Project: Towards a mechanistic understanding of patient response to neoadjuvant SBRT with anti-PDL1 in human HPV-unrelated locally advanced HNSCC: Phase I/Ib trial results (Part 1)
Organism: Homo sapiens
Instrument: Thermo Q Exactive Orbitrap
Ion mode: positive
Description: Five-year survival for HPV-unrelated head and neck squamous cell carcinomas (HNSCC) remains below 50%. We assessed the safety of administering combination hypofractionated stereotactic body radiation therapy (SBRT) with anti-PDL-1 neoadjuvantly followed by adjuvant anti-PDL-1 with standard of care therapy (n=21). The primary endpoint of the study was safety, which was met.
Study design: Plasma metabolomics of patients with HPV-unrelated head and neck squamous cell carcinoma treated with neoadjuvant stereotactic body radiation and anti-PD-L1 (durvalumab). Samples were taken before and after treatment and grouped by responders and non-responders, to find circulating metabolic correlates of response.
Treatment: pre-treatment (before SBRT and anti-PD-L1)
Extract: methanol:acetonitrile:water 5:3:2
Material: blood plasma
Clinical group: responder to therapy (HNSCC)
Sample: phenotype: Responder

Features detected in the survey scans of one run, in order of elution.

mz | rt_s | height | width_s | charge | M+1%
293.972 | 40 | 1.1e5 | 2 | - | -
111.021 | 40 | 1.0e5 | 2 | - | -
271.990 | 40 | 1.0e5 | 2 | - | -
140.903 | 41 | 3.4e5 | 2 | - | -
224.885 | 41 | 3.2e5 | 2 | - | -
180.904 | 41 | 2.7e5 | 2 | - | -
280.847 | 41 | 2.7e5 | 2 | - | -
200.907 | 41 | 2.6e5 | 2 | - | -
258.865 | 41 | 2.4e5 | 2 | - | -
171.076 | 41 | 2.1e5 | 6 | - | -
342.847 | 41 | 1.9e5 | 2 | - | -
703.824 | 41 | 1.6e5 | 3 | - | -
139.018 | 41 | 1.2e5 | 3 | - | -
320.865 | 41 | 3.1e5 | 2 | - | -
260.862 | 41 | 2.1e5 | 2 | - | -
282.844 | 41 | 1.8e5 | 2 | - | -
244.896 | 41 | 1.8e5 | 3 | - | -
172.956 | 41 | 1.6e5 | 8 | - | -
198.097 | 41 | 1.5e5 | 6 | - | -
674.809 | 41 | 1.5e5 | 2 | - | -
404.847 | 41 | 1.4e5 | 2 | - | -
163.060 | 41 | 1.3e5 | 18 | - | -
779.855 | 41 | 1.3e5 | 3 | - | -
582.207 | 41 | 1.3e5 | 4 | 1 | 39
290.001 | 41 | 1.1e5 | 2 | - | -
593.157 | 41 | 9.6e4 | 9 | - | -
876.675 | 41 | 9.3e4 | 1 | - | -
656.226 | 41 | 9.3e4 | 2 | - | -
300.992 | 41 | 7.7e4 | 2 | - | -
245.946 | 41 | 5.6e4 | 2 | - | -
445.120 | 41 | 2.2e5 | 24 | - | -
178.993 | 41 | 1.5e5 | 4 | - | -
112.040 | 41 | 7.2e4 | 29 | - | -
126.895 | 41 | 6.7e4 | 2 | - | -
144.138 | 41 | 6.5e4 | 10 | - | -
687.865 | 42 | 3.1e5 | 4 | 1 | 17
712.753 | 42 | 2.9e5 | 3 | - | -
268.104 | 42 | 2.8e5 | 20 | - | -
360.883 | 42 | 1.8e5 | 3 | - | -
156.984 | 42 | 1.4e5 | 6 | - | -
181.071 | 42 | 1.3e5 | 9 | - | -
742.835 | 42 | 1.1e5 | 3 | - | -
278.881 | 42 | 9.6e4 | 3 | - | -
502.824 | 42 | 8.5e4 | 2 | - | -
181.999 | 42 | 5.1e4 | 4 | - | -
520.139 | 42 | 4.3e4 | 8 | - | -
760.845 | 42 | 1.6e5 | 3 | - | -
338.902 | 42 | 1.5e5 | 3 | - | -
672.829 | 42 | 1.1e5 | 6 | - | -
81.018 | 42 | 9.5e4 | 9 | - | -
177.958 | 42 | 7.4e4 | 6 | - | -
199.180 | 42 | 7.2e4 | 9 | - | -
235.916 | 42 | 4.2e4 | 2 | - | -
730.843 | 42 | 2.6e5 | 3 | - | -
158.154 | 42 | 8.2e4 | 12 | - | -
356.956 | 42 | 5.4e4 | 4 | - | -
165.031 | 43 | 1.9e5 | 75 | - | -
160.097 | 43 | 1.4e5 | 7 | - | -
174.149 | 43 | 8.1e4 | 8 | - | -
98.061 | 43 | 7.8e4 | 61 | - | -
234.956 | 43 | 7.2e4 | 5 | - | -
334.975 | 43 | 6.7e4 | 5 | - | -
159.051 | 43 | 6.1e4 | 2 | - | -
261.037 | 43 | 5.9e4 | 1 | - | -
267.012 | 43 | 5.1e4 | 2 | - | -
458.860 | 43 | 5.0e4 | 2 | - | -
316.961 | 43 | 4.3e4 | 2 | - | -
157.061 | 43 | 3.9e4 | 3 | - | -
218.984 | 43 | 2.6e5 | 5 | - | -
86.061 | 43 | 2.3e5 | 40 | - | -
116.011 | 43 | 1.2e5 | 4 | - | -
100.989 | 43 | 1.1e5 | 5 | - | -
218.943 | 43 | 8.3e4 | 4 | - | -
111.092 | 43 | 5.6e4 | 55 | - | -
291.907 | 43 | 5.3e4 | 4 | - | -
168.961 | 43 | 4.3e4 | 4 | - | -
153.055 | 43 | 3.9e4 | 5 | - | -
100.051 | 43 | 5.9e4 | 57 | - | -
163.112 | 43 | 2.9e4 | 3 | - | -
84.056 | 44 | 1.9e5 | 61 | - | -
75.045 | 44 | 9.0e4 | 8 | - | -
196.961 | 44 | 8.3e4 | 3 | - | -
116.995 | 44 | 7.5e4 | 5 | - | -
229.907 | 44 | 7.1e4 | 5 | - | -
198.010 | 44 | 7.0e4 | 5 | - | -
122.071 | 44 | 6.9e4 | 38 | - | -
72.045 | 44 | 6.7e4 | 60 | - | -
181.122 | 44 | 6.1e4 | 6 | - | -
275.934 | 44 | 6.0e4 | 4 | - | -
187.071 | 44 | 5.2e4 | 10 | - | -
115.051 | 44 | 5.1e4 | 59 | - | -
111.081 | 44 | 4.4e4 | 7 | - | -
213.148 | 44 | 4.3e4 | 6 | - | -
203.007 | 44 | 4.2e4 | 3 | - | -
120.012 | 44 | 4.0e4 | 4 | - | -
177.043 | 44 | 4.0e4 | 3 | - | -
115.095 | 44 | 3.9e4 | 3 | - | -
200.201 | 44 | 3.9e4 | 6 | - | -
270.933 | 44 | 3.8e4 | 3 | - | -
223.988 | 44 | 3.4e4 | 4 | - | -
127.058 | 44 | 2.8e4 | 3 | - | -
125.082 | 44 | 1.0e5 | 38 | - | -
127.075 | 44 | 8.1e4 | 5 | - | -
195.968 | 44 | 6.6e4 | 6 | - | -
657.818 | 44 | 5.3e4 | 3 | - | -
130.123 | 44 | 4.9e4 | 8 | - | -
645.818 | 44 | 4.3e4 | 3 | - | -
172.170 | 44 | 3.8e4 | 5 | - | -
687.830 | 44 | 7.0e4 | 4 | - | -
711.069 | 44 | 4.8e4 | 3 | - | -
138.091 | 44 | 3.3e4 | 3 | - | -
315.080 | 45 | 1.3e5 | 4 | - | -
241.216 | 45 | 6.5e4 | 66 | - | -
144.982 | 45 | 5.3e4 | 3 | - | -
195.102 | 45 | 4.0e4 | 8 | - | -
140.034 | 45 | 3.0e4 | 3 | - | -
269.247 | 45 | 3.0e4 | 4 | - | -
139.112 | 45 | 6.1e4 | 59 | - | -
107.071 | 45 | 3.9e4 | 4 | - | -
314.969 | 45 | 3.5e4 | 3 | - | -
715.064 | 46 | 5.8e4 | 3 | - | -
713.066 | 46 | 5.8e4 | 4 | - | -
441.899 | 46 | 5.7e4 | 4 | - | -
338.050 | 46 | 5.4e4 | 2 | - | -
539.876 | 46 | 4.9e4 | 5 | - | -
172.977 | 46 | 1.2e5 | 5 | - | -
137.987 | 46 | 6.4e4 | 8 | - | -
169.977 | 46 | 4.5e4 | 3 | - | -
214.003 | 46 | 3.8e4 | 3 | - | -
127.979 | 46 | 3.8e4 | 5 | - | -
128.951 | 46 | 1.1e5 | 4 | - | -
189.959 | 46 | 4.5e4 | 3 | - | -
87.056 | 46 | 3.6e4 | 5 | - | -
185.081 | 46 | 3.3e4 | 4 | - | -
109.029 | 46 | 2.8e4 | 3 | - | -
379.899 | 47 | 2.3e5 | 4 | - | -
233.982 | 47 | 8.6e4 | 4 | - | -
307.024 | 47 | 8.0e4 | 3 | - | -
381.896 | 47 | 6.4e4 | 3 | - | -
174.953 | 47 | 6.2e4 | 4 | - | -
313.948 | 47 | 6.0e4 | 3 | - | -
434.169 | 47 | 5.5e4 | 3 | - | -
310.113 | 47 | 4.6e4 | 2 | - | -
221.117 | 47 | 3.8e4 | 3 | - | -
297.242 | 47 | 3.3e4 | 5 | - | -
283.919 | 48 | 3.2e5 | 3 | - | -
166.053 | 48 | 3.0e5 | 6 | - | -
429.025 | 48 | 2.5e5 | 3 | - | -
298.949 | 48 | 1.8e5 | 2 | - | -
129.046 | 48 | 1.8e5 | 11 | - | -
299.932 | 48 | 1.7e5 | 4 | - | -
324.946 | 48 | 1.3e5 | 2 | - | -
332.977 | 48 | 1.2e5 | 3 | 1 | 33
240.987 | 48 | 1.2e5 | 3 | - | -
117.103 | 48 | 1.2e5 | 6 | - | -
272.007 | 48 | 1.1e5 | 3 | - | -
232.953 | 48 | 1.0e5 | 2 | - | -
571.926 | 48 | 9.9e4 | 2 | - | -
276.986 | 48 | 8.6e4 | 3 | - | -
95.086 | 48 | 8.5e4 | 53 | - | -
508.188 | 48 | 7.6e4 | 8 | - | -
291.987 | 48 | 7.5e4 | 2 | - | -
143.070 | 48 | 7.2e4 | 29 | - | -
317.899 | 48 | 6.9e4 | 2 | - | -
279.927 | 48 | 6.6e4 | 2 | - | -
334.925 | 48 | 6.0e4 | 1 | - | -
263.911 | 48 | 5.9e4 | 2 | - | -
300.946 | 48 | 5.4e4 | 2 | - | -
277.972 | 48 | 5.2e4 | 2 | - | -
89.072 | 48 | 4.9e4 | 5 | - | -
151.112 | 48 | 4.7e4 | 6 | - | -
209.937 | 48 | 4.6e4 | 3 | - | -
557.931 | 48 | 4.6e4 | 2 | - | -
73.029 | 48 | 4.4e4 | 7 | - | -
526.952 | 48 | 4.4e4 | 1 | - | -
87.081 | 48 | 4.2e4 | 5 | - | -
203.081 | 48 | 4.2e4 | 4 | - | -
211.169 | 48 | 4.2e4 | 8 | - | -
201.148 | 48 | 4.1e4 | 6 | - | -
87.092 | 48 | 3.9e4 | 5 | - | -
324.217 | 48 | 3.8e4 | 6 | - | -
429.088 | 48 | 3.6e4 | 2 | - | -
139.086 | 48 | 3.5e4 | 1 | - | -
495.931 | 48 | 1.5e5 | 2 | - | -
509.925 | 48 | 5.6e4 | 1 | - | -
497.928 | 48 | 5.5e4 | 1 | - | -
188.092 | 48 | 4.7e4 | 4 | - | -
667.176 | 48 | 4.4e4 | 10 | - | -
165.091 | 48 | 3.6e4 | 7 | - | -
490.975 | 49 | 1.3e5 | 2 | - | -
446.120 | 49 | 9.9e4 | 11 | - | -
209.154 | 49 | 6.7e4 | 19 | - | -
198.992 | 49 | 5.0e4 | 9 | - | -
535.949 | 49 | 2.9e5 | 3 | 1 | 33
415.964 | 49 | 2.8e5 | 3 | 1 | 13
183.084 | 49 | 2.7e5 | 7 | - | -
439.980 | 49 | 2.2e5 | 6 | - | -
355.069 | 49 | 2.1e5 | 76 | - | -
201.956 | 49 | 2.0e5 | 4 | - | -
629.999 | 49 | 1.9e5 | 4 | - | -
